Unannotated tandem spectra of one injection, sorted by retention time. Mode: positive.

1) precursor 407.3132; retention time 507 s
184.0762,5%; 202.0376,5%;
264.2856,16%; 269.8655,12%;
366.2118,6%; 367.9805,8%;
373.8062,7%; 404.1200,8%;
404.3618,5%; 405.1987,9%;
407.3137,100%

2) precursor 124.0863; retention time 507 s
83.0580,1%; 107.0582,1%;
115.9630,1%; 116.9717,1%;
124.0865,100%

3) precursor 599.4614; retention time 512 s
80.9462,2%; 177.0200,2%;
184.8906,2%; 200.9852,2%;
276.0760,2%; 314.9522,2%;
319.2282,15%; 321.2355,4%;
322.2591,3%; 346.7847,3%;
349.6798,3%; 430.9115,3%;
452.7255,3%; 597.3534,4%;
597.4496,6%; 597.4946,4%;
597.5480,3%; 599.4668,100%

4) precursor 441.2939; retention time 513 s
107.0882,8%; 171.0044,7%;
177.0841,15%; 190.8829,6%;
193.0796,7%; 203.1822,8%;
247.0445,7%; 252.8704,7%;
281.1339,12%; 307.2960,7%;
313.9914,7%; 341.3123,9%;
370.9465,7%; 425.4162,7%;
426.2097,8%; 438.9614,8%;
439.2381,8%; 441.2993,100%

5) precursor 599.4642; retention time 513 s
81.0305,7%; 101.0728,6%;
125.0692,6%; 156.0799,5%;
165.1278,6%; 261.0478,6%;
316.9707,5%; 317.2045,8%;
319.2276,8%; 342.3056,5%;
377.3527,8%; 456.1328,5%;
460.6917,6%; 581.4550,5%;
596.0472,6%; 597.2681,7%;
597.4495,12%; 599.4640,100%

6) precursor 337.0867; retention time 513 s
89.0576,72%; 97.1028,78%;
109.0989,78%; 173.0391,58%;
194.8724,64%; 219.8488,56%;
223.9917,53%; 263.2355,69%;
270.9829,47%; 303.3197,75%;
335.2284,100%; 335.3109,47%

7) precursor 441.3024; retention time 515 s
106.0509,3%; 107.9654,13%;
109.1005,5%; 181.0756,3%;
184.8906,4%; 204.9886,4%;
205.0935,4%; 225.0534,3%;
258.1386,3%; 301.0841,3%;
301.1831,3%; 315.1594,3%;
366.2538,5%; 384.8292,3%;
425.3821,4%; 425.4410,3%;
439.3205,4%; 441.2978,100%

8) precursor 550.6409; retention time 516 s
123.1235,36%; 171.0182,37%;
175.1546,49%; 184.8898,61%;
188.9281,37%; 190.9030,53%;
282.2701,36%; 285.0609,39%;
298.3513,100%; 299.2535,29%;
299.3079,47%; 313.2816,32%;
324.2945,31%; 333.8738,46%;
384.7514,44%; 408.9911,31%;
446.7288,53%; 503.4279,36%

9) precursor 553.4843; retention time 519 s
80.9488,5%; 125.1280,6%;
157.0312,6%; 179.1411,6%;
218.9333,6%; 243.9459,5%;
255.2324,10%; 263.2412,12%;
264.2368,11%; 281.2475,11%;
283.2585,8%; 298.3533,10%;
299.3500,5%; 350.0967,5%;
384.7356,6%; 420.8203,5%;
550.6306,100%; 551.6334,54%

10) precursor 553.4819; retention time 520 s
81.0674,8%; 121.0647,8%;
137.0944,8%; 154.1632,9%;
161.1256,7%; 263.2320,15%;
263.2577,8%; 273.1849,8%;
296.2887,7%; 297.7897,7%;
298.3524,13%; 367.2548,8%;
524.9660,12%; 550.5060,7%;
550.5530,7%; 550.6273,100%;
551.3267,7%; 551.6332,81%

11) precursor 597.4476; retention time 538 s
90.9780,6%; 226.9523,12%;
236.2378,33%; 237.2436,10%;
252.2718,9%; 253.2712,4%;
264.2696,100%; 265.2799,9%;
266.2798,5%; 282.2824,17%;
317.2094,11%; 318.2086,5%;
558.5579,9%; 576.5742,66%;
577.5746,20%; 578.5900,5%;
595.3791,4%; 597.4482,36%

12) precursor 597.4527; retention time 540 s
190.9006,18%; 195.0653,16%;
208.2056,13%; 226.9517,17%;
236.2398,50%; 252.2628,13%;
264.2703,100%; 265.2696,31%;
266.2774,13%; 282.2802,15%;
317.2134,21%; 341.2043,11%;
553.8817,13%; 576.5772,98%;
577.5753,84%; 578.5819,19%;
579.5837,12%; 597.4472,77%

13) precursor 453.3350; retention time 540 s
80.9481,11%; 90.9739,8%;
158.9629,9%; 184.8844,9%;
187.0365,29%; 188.0428,10%;
197.0802,6%; 205.1754,8%;
216.9190,7%; 268.2605,5%;
270.3145,7%; 285.8060,5%;
287.1608,5%; 437.4127,7%;
445.8101,7%; 450.7351,7%;
451.8233,7%; 453.3316,100%

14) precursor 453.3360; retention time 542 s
107.0403,5%; 115.9558,6%;
121.0647,9%; 179.0765,5%;
187.0362,91%; 188.0438,9%;
205.0460,6%; 216.9705,6%;
270.3150,14%; 284.8177,13%;
320.8614,7%; 330.2956,6%;
352.3049,7%; 379.4114,9%;
383.0170,9%; 388.0473,7%;
399.7462,5%; 453.3309,100%

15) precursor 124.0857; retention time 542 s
83.0624,3%; 107.0578,1%;
124.0872,100%

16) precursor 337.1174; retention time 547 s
80.9485,51%; 132.9718,47%;
198.1364,47%; 200.9544,44%;
221.1111,65%; 236.1331,44%;
276.9780,49%; 277.0650,37%;
299.1362,49%; 321.3217,42%;
335.1631,63%; 335.2272,37%;
335.2912,100%

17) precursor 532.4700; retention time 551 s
85.0307,8%; 90.9777,16%;
99.0850,10%; 158.9593,14%;
200.9568,12%; 226.9499,49%;
236.9848,7%; 243.9366,7%;
377.9730,8%; 381.4208,8%;
381.7934,7%; 463.1646,8%;
500.5087,7%; 505.3115,9%;
527.6760,7%; 530.3504,10%;
530.8692,15%; 532.4720,100%

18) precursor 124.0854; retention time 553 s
82.0642,1%; 83.0599,3%;
84.0579,3%; 121.9677,1%;
124.0862,100%

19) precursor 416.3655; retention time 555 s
78.9052,6%; 80.9463,18%;
90.9790,10%; 111.0473,6%;
150.0698,20%; 151.0751,100%;
152.0826,15%; 160.0919,7%;
163.0765,5%; 179.1782,6%;
191.1033,24%; 229.0743,7%;
251.2805,6%; 252.1660,6%;
284.8140,8%; 396.9804,5%;
414.2955,10%; 416.3645,97%

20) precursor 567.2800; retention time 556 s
90.9748,17%; 135.0025,9%;
158.9637,14%; 172.0551,12%;
226.9502,10%; 232.7387,14%;
265.2509,9%; 267.2686,16%;
282.2813,14%; 283.2605,12%;
294.9445,10%; 311.3164,22%;
352.8044,14%; 362.9258,16%;
377.7652,9%; 436.8580,9%;
438.3495,100%; 439.3602,10%

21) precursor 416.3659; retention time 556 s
80.9457,8%; 82.9430,5%;
93.0716,4%; 107.9631,4%;
123.0790,4%; 124.0903,4%;
131.0843,4%; 150.0663,5%;
151.0760,63%; 152.0749,4%;
176.0876,5%; 190.8995,5%;
191.1073,12%; 226.9530,4%;
242.8452,4%; 331.2737,4%;
414.3152,11%; 416.3670,100%

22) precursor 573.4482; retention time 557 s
139.1127,4%; 143.9801,8%;
184.8857,6%; 200.9112,4%;
200.9492,15%; 221.1233,5%;
237.0025,5%; 237.8814,4%;
267.0241,7%; 268.9332,4%;
272.2491,4%; 300.7218,4%;
371.2386,4%; 477.0264,5%;
554.4287,4%; 570.2990,5%;
571.4346,8%; 573.4540,100%

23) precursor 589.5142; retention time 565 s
123.0817,5%; 164.9307,5%;
177.1644,5%; 184.8921,5%;
212.1290,4%; 217.0723,6%;
245.9351,5%; 283.2773,5%;
284.8154,5%; 311.2996,23%;
312.2998,10%; 371.8163,5%;
570.5098,5%; 586.5024,11%;
587.2131,6%; 587.5062,21%;
587.5563,25%; 589.5187,100%

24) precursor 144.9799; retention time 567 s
121.9654,100%; 123.9647,4%;
131.9622,12%; 144.9809,29%

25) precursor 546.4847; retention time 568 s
145.1043,36%; 257.0820,29%;
264.9734,26%; 298.3228,54%;
298.3511,39%; 300.2918,22%;
342.7674,19%; 392.3578,29%;
410.3560,22%; 451.2157,38%;
478.4665,27%; 487.7789,18%;
543.1797,25%; 544.2830,18%;
544.3673,25%; 544.6550,26%;
546.4807,100%

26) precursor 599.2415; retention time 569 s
146.9132,76%; 158.9635,20%;
162.9044,34%; 206.1990,21%;
213.0400,25%; 230.8967,100%;
232.9067,69%; 233.9119,21%;
243.2116,20%; 303.2304,21%;
305.2461,21%; 318.1176,21%;
331.2626,21%; 549.2794,38%;
550.5379,25%; 557.4038,22%;
558.0372,35%; 599.2365,22%

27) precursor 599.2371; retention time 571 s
146.9108,67%; 151.1107,34%;
162.9060,70%; 181.1598,44%;
184.8937,70%; 230.8952,100%;
232.9155,34%; 247.0176,30%;
255.1528,44%; 263.2032,38%;
315.1884,65%; 321.2418,81%;
343.2808,30%; 531.2458,64%;
550.2775,38%; 560.3670,30%;
596.8952,44%; 597.4625,45%

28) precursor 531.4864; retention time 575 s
90.9784,6%; 97.1072,4%;
157.1258,3%; 158.9625,3%;
159.0563,6%; 184.8917,5%;
192.9046,3%; 216.9827,4%;
226.9496,56%; 227.9556,9%;
238.8591,3%; 324.9810,3%;
363.9206,3%; 433.0080,3%;
459.7777,3%; 463.2326,3%;
529.2856,5%; 531.4842,100%

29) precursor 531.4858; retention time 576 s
90.9753,6%; 109.8858,3%;
125.0982,2%; 132.9638,2%;
157.1225,2%; 158.9642,14%;
160.9688,3%; 173.8730,2%;
226.9534,62%; 250.1401,2%;
268.9581,2%; 307.1587,2%;
308.9598,2%; 326.9105,4%;
328.9879,2%; 444.7538,2%;
461.0311,3%; 531.4838,100%

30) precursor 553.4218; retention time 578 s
87.0440,4%; 107.0866,4%;
184.8907,6%; 184.9555,4%;
218.9245,3%; 267.2072,4%;
277.2223,4%; 283.2782,3%;
287.1427,3%; 298.3513,6%;
325.1991,6%; 352.7502,3%;
538.4576,3%; 550.0075,3%;
550.5425,3%; 550.6285,100%;
551.6302,54%; 553.4199,22%

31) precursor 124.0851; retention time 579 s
75.9431,1%; 83.0610,2%;
84.0562,1%; 94.0572,2%;
124.0868,100%

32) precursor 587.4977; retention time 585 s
140.0732,3%; 165.0572,3%;
195.0915,3%; 216.9278,5%;
229.1886,3%; 331.2621,7%;
387.3214,3%; 450.2359,3%;
453.1175,3%; 534.8542,4%;
569.4836,3%; 572.7805,3%;
584.3121,5%; 584.4726,25%;
584.5486,3%; 585.4698,9%;
585.9503,3%; 587.4979,100%

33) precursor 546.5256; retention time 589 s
90.9771,50%; 99.1184,81%;
100.1128,69%; 158.9646,62%;
207.1383,52%; 216.9256,48%;
265.2697,67%; 267.2682,98%;
294.8656,98%; 296.3311,62%;
298.3408,100%; 316.9672,50%;
357.1273,64%; 431.8553,48%;
476.9574,74%; 481.0366,52%;
503.9874,67%; 546.5297,50%

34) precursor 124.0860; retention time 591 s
82.9345,2%; 83.0601,5%;
107.0621,1%; 124.0866,100%

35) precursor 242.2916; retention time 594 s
85.0981,32%; 90.9753,100%;
107.9645,43%; 174.9809,57%;
184.8795,29%; 199.2257,30%;
202.9840,50%

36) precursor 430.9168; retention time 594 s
90.9751,28%; 158.9651,48%;
160.9722,4%; 181.0929,4%;
190.9000,5%; 203.0413,4%;
206.1234,5%; 226.9502,100%;
227.0337,4%; 231.0981,6%;
321.1368,4%; 387.9802,5%;
408.0617,4%; 415.2665,4%;
428.7209,4%; 429.2343,6%;
429.2969,8%; 429.3695,6%

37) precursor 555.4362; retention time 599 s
216.9271,13%; 226.9476,27%;
241.0964,13%; 273.1754,21%;
299.1949,11%; 299.3518,14%;
303.0447,10%; 327.2234,48%;
352.9055,10%; 486.9912,13%;
489.1586,10%; 494.2493,10%;
534.5151,10%; 552.6315,33%;
553.3500,35%; 553.4293,11%;
553.8492,14%; 555.4301,100%

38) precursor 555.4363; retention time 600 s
85.1024,4%; 153.0041,4%;
216.9283,5%; 262.1158,5%;
272.7482,4%; 273.1808,18%;
300.2051,4%; 327.2261,27%;
328.2225,4%; 352.8978,9%;
465.0011,4%; 530.8490,4%;
552.6328,10%; 552.9393,4%;
553.3649,7%; 553.6641,6%;
553.8597,6%; 555.4357,100%

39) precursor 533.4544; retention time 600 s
90.9628,11%; 90.9774,31%;
158.9603,28%; 216.9074,8%;
226.9524,100%; 261.0472,10%;
274.8021,7%; 288.6932,8%;
303.2659,9%; 326.9422,8%;
350.8198,7%; 369.2023,7%;
418.9898,7%; 452.3142,9%;
531.3564,11%; 531.3916,24%;
531.4775,21%; 533.4564,84%

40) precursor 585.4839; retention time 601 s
189.1605,2%; 200.9510,2%;
299.1991,5%; 303.2336,6%;
327.2925,7%; 328.2236,4%;
370.8877,4%; 448.9875,2%;
515.0215,3%; 539.1405,2%;
558.0168,4%; 559.3616,4%;
582.3838,4%; 582.4543,12%;
582.8660,5%; 583.2477,4%;
583.3743,6%; 585.4858,100%

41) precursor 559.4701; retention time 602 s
90.9764,17%; 115.0731,16%;
123.1169,18%; 125.1288,17%;
151.1467,15%; 158.9613,14%;
167.1449,19%; 226.9584,20%;
263.2281,17%; 275.9573,14%;
276.9076,21%; 281.2434,16%;
300.1894,15%; 327.2233,16%;
352.8992,25%; 480.9992,16%;
557.5073,54%; 559.4663,100%

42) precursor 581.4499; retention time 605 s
103.0130,5%; 188.0297,5%;
193.1606,6%; 243.0685,7%;
245.2275,9%; 281.2072,8%;
281.2451,7%; 283.2670,6%;
301.2179,12%; 302.2214,8%;
303.2246,10%; 325.2147,53%;
486.3094,7%; 578.6655,19%;
579.4497,7%; 579.6439,7%;
579.6748,7%; 581.4490,100%

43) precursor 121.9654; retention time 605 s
121.8277,11%; 121.8885,13%;
121.9650,100%; 122.0995,40%;
122.2753,8%

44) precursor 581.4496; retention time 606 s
83.0835,11%; 169.1200,6%;
203.0261,10%; 226.9433,12%;
226.9700,7%; 267.2916,10%;
272.1570,7%; 281.2552,10%;
301.2132,24%; 302.2148,13%;
325.2127,38%; 326.1928,8%;
347.0321,8%; 399.2411,6%;
435.0979,8%; 578.4711,8%;
579.6660,14%; 581.4509,100%

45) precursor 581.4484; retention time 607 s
140.9718,10%; 161.1336,14%;
226.9527,18%; 235.9670,9%;
278.2786,9%; 294.9462,9%;
301.2089,34%; 323.2981,8%;
325.2130,66%; 326.2252,12%;
343.1625,16%; 362.9282,8%;
364.1781,8%; 515.1550,10%;
557.2802,11%; 578.6494,17%;
579.5411,8%; 581.4504,100%

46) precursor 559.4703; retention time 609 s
81.0675,6%; 151.1105,6%;
158.9615,18%; 165.1210,6%;
197.0491,6%; 216.9251,12%;
226.9583,16%; 242.8464,6%;
245.2259,6%; 263.2355,15%;
281.2486,8%; 303.2257,6%;
352.8791,12%; 355.1791,10%;
358.9430,7%; 542.6564,7%;
557.4338,16%; 559.4766,100%

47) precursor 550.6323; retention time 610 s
90.9744,3%; 109.1010,2%;
177.9550,3%; 184.9776,2%;
226.9559,2%; 244.9524,2%;
298.3174,2%; 298.3472,12%;
308.2923,2%; 343.2388,3%;
348.9785,3%; 416.8358,2%;
482.2215,2%; 491.3682,2%;
534.5237,4%; 536.5276,2%;
547.3812,3%; 550.6309,100%

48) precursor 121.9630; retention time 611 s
95.0546,4%; 121.9663,100%

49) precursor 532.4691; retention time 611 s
90.9765,35%; 123.1104,7%;
158.9625,22%; 191.0244,7%;
210.1464,8%; 226.9500,100%;
261.0740,6%; 264.9990,6%;
296.9386,7%; 301.0927,6%;
425.2801,6%; 454.9743,7%;
486.4648,7%; 514.4610,25%;
516.9851,7%; 530.3428,31%;
530.4377,7%; 532.4683,57%

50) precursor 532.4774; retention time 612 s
90.9760,31%; 141.0485,5%;
158.9634,23%; 226.9494,100%;
227.9571,5%; 228.9539,4%;
267.9572,4%; 276.2289,4%;
295.1119,5%; 297.9935,5%;
331.9559,4%; 394.9974,6%;
439.1388,5%; 467.0597,4%;
514.4564,18%; 529.3563,5%;
530.3489,5%; 532.4764,65%

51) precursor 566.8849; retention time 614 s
81.0676,5%; 90.9769,10%;
147.1142,6%; 158.9665,32%;
225.1919,5%; 226.9508,100%;
263.2353,11%; 282.2796,9%;
283.2849,6%; 294.9232,6%;
333.0112,13%; 335.9084,6%;
362.9308,31%; 427.9969,6%;
430.9109,21%; 430.9897,6%;
527.0266,6%; 564.3500,9%

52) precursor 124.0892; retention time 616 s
83.0592,1%; 100.9488,1%;
122.0691,2%; 124.0863,100%

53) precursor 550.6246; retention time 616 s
90.9771,3%; 158.9493,3%;
226.9490,2%; 233.0308,2%;
239.0172,2%; 242.9317,3%;
280.2851,2%; 283.0938,3%;
298.3481,12%; 304.0082,2%;
477.3163,2%; 481.9720,3%;
502.9510,2%; 541.2213,2%;
547.3667,2%; 548.6248,4%;
548.8425,2%; 550.6262,100%

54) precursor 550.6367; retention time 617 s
90.9763,2%; 107.9589,3%;
111.1142,2%; 149.0534,2%;
183.0198,2%; 183.1793,3%;
217.9494,2%; 298.3478,12%;
299.0851,2%; 299.3490,7%;
346.9998,2%; 380.2473,2%;
416.9730,3%; 485.0813,2%;
531.3892,3%; 547.5513,2%;
548.5827,2%; 550.6296,100%

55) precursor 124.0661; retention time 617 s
123.0515,2%; 123.0928,14%;
123.9643,7%; 124.0874,100%

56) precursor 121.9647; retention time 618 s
76.8951,4%; 103.9537,3%;
108.0125,3%; 121.9667,100%

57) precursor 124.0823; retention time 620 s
83.0509,88%; 83.0623,100%;
107.0515,47%

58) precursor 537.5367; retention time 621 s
81.9718,7%; 90.9762,8%;
160.0034,7%; 200.9537,17%;
264.2671,9%; 281.2419,7%;
281.2947,37%; 282.2807,100%;
283.2753,7%; 299.3032,14%;
336.9183,37%; 357.0155,7%;
369.2017,7%; 370.2101,7%;
382.7996,8%; 401.0167,7%;
535.4003,7%; 537.5413,55%

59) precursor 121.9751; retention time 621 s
79.0459,100%; 119.9702,86%

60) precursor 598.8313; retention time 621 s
90.9763,9%; 135.0774,9%;
158.9630,26%; 200.9505,18%;
226.9511,100%; 294.9406,9%;
325.2024,9%; 348.9421,9%;
362.9366,18%; 393.0225,13%;
430.9101,12%; 434.8121,11%;
461.9902,10%; 462.8761,9%;
465.7111,10%; 557.0186,9%;
596.1625,10%; 596.3874,10%

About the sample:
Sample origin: Homo sapiens
Acquired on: impact
Preparation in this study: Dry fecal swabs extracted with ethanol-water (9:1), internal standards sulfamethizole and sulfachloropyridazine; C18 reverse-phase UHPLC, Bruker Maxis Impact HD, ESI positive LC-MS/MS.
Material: feces
Method: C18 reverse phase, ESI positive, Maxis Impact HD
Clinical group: healthy
Extract: ethanol-water (9:1)
Time: day 2
Title: Malawi Legume Study
